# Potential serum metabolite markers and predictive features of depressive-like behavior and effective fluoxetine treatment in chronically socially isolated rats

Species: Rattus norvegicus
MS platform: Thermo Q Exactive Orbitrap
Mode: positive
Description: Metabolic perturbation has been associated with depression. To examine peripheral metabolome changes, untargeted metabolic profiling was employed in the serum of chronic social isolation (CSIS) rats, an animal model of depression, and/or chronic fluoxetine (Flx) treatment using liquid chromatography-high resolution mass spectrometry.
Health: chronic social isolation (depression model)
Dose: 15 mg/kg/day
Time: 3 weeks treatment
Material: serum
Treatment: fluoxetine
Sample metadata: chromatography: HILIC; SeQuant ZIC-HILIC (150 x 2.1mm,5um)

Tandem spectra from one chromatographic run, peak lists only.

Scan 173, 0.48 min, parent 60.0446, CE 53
add_peak(54.2400, 1)
add_peak(60.0448, 100)

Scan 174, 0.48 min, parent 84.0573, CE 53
add_peak(56.0499, 100)
add_peak(76.8744, 30)

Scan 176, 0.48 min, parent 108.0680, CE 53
add_peak(51.1099, 85)
add_peak(64.3857, 88)
add_peak(68.5021, 87)
add_peak(69.2930, 100)
add_peak(91.9503, 95)

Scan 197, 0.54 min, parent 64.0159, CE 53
add_peak(54.6968, 99)
add_peak(57.5837, 100)

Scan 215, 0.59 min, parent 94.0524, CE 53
add_peak(54.0342, 100)
add_peak(59.6510, 56)
add_peak(67.6695, 70)
add_peak(73.1441, 61)
add_peak(79.0221, 78)

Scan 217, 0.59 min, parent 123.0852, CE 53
add_peak(91.9492, 10)
add_peak(95.0608, 13)
add_peak(123.0859, 100)

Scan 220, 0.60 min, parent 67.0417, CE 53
add_peak(50.6610, 83)
add_peak(57.6688, 100)

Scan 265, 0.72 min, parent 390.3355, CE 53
add_peak(91.9482, 100)
add_peak(91.9531, 91)
add_peak(109.9024, 68)
add_peak(178.8496, 74)
add_peak(390.3373, 75)

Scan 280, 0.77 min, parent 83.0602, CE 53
add_peak(56.0499, 100)

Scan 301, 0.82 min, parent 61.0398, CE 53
add_peak(61.0401, 100)

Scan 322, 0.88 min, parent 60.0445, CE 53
add_peak(56.2355, 1)
add_peak(57.5514, 2)
add_peak(58.3667, 1)
add_peak(60.0448, 100)

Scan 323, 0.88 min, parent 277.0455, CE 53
add_peak(55.0546, 71)
add_peak(65.0849, 40)
add_peak(67.0547, 86)
add_peak(79.0545, 92)
add_peak(81.0700, 44)
add_peak(91.0546, 100)
add_peak(91.9478, 51)
add_peak(91.9525, 74)
add_peak(93.0699, 50)
add_peak(95.0491, 52)
add_peak(113.1495, 42)
add_peak(121.1291, 44)
add_peak(130.8652, 43)

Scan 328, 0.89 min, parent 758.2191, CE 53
add_peak(61.0108, 14)
add_peak(62.9900, 17)
add_peak(73.0470, 28)
add_peak(79.0212, 20)
add_peak(81.0004, 10)
add_peak(91.0576, 100)
add_peak(95.0160, 5)
add_peak(114.0737, 16)
add_peak(167.0557, 10)
add_peak(214.9866, 5)
add_peak(225.0442, 6)
add_peak(227.0226, 14)
add_peak(229.0025, 5)
add_peak(266.9997, 4)
add_peak(283.0306, 5)
add_peak(299.0632, 9)
add_peak(344.9773, 4)
add_peak(758.2238, 27)

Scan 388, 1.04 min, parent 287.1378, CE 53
add_peak(79.0546, 81)
add_peak(89.9197, 100)
add_peak(91.0548, 93)
add_peak(122.0881, 99)

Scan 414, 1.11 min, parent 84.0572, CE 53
add_peak(50.9200, 23)
add_peak(52.0268, 26)
add_peak(53.9606, 25)
add_peak(56.0500, 100)

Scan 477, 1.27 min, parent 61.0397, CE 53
add_peak(51.6755, 5)
add_peak(57.2432, 6)
add_peak(58.8462, 7)
add_peak(61.0400, 100)

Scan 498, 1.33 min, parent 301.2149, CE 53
add_peak(50.5991, 62)
add_peak(57.8476, 70)
add_peak(59.2788, 74)
add_peak(61.1827, 70)
add_peak(66.3911, 65)
add_peak(73.7309, 69)
add_peak(77.2673, 69)
add_peak(84.8445, 71)
add_peak(91.9496, 100)
add_peak(96.3893, 75)
add_peak(106.6012, 74)
add_peak(124.4904, 76)
add_peak(130.6654, 82)
add_peak(139.0056, 90)
add_peak(140.5551, 98)
add_peak(148.1695, 85)

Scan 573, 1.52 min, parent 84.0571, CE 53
add_peak(56.0500, 100)
add_peak(72.8984, 16)

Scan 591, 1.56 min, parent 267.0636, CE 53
add_peak(79.0547, 53)
add_peak(91.0541, 62)
add_peak(98.9844, 100)
add_peak(237.8665, 62)

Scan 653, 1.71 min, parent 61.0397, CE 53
add_peak(58.1420, 2)
add_peak(59.5115, 2)
add_peak(61.0400, 100)

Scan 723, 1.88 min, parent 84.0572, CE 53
add_peak(51.1964, 24)
add_peak(56.0499, 100)

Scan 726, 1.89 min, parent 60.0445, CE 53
add_peak(60.0448, 100)
add_peak(60.0812, 27)

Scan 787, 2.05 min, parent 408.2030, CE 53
add_peak(63.9438, 18)
add_peak(67.0543, 20)
add_peak(98.0604, 29)
add_peak(125.0156, 100)

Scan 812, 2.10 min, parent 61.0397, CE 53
add_peak(58.6277, 2)
add_peak(61.0401, 100)

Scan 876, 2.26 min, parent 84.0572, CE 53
add_peak(56.0499, 100)
add_peak(67.9924, 33)

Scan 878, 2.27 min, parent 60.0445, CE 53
add_peak(60.0448, 100)
add_peak(60.0812, 23)

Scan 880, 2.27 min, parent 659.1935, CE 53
add_peak(99.8642, 8)
add_peak(116.0622, 12)
add_peak(125.0157, 100)
add_peak(224.0856, 12)

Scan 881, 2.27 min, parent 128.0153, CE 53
add_peak(70.2132, 61)
add_peak(82.6706, 47)
add_peak(83.3990, 50)
add_peak(84.6211, 47)
add_peak(102.0466, 100)
add_peak(128.0159, 60)

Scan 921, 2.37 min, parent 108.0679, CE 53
add_peak(52.2668, 71)
add_peak(52.3720, 71)
add_peak(60.6715, 96)
add_peak(65.0056, 93)
add_peak(71.3917, 90)
add_peak(73.4701, 89)
add_peak(80.9402, 93)
add_peak(98.7368, 100)

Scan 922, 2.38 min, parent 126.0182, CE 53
add_peak(54.5112, 44)
add_peak(56.0563, 41)
add_peak(59.9547, 45)
add_peak(62.5691, 43)
add_peak(65.3161, 50)
add_peak(70.3392, 42)
add_peak(78.8598, 47)
add_peak(97.6357, 49)
add_peak(126.0193, 100)
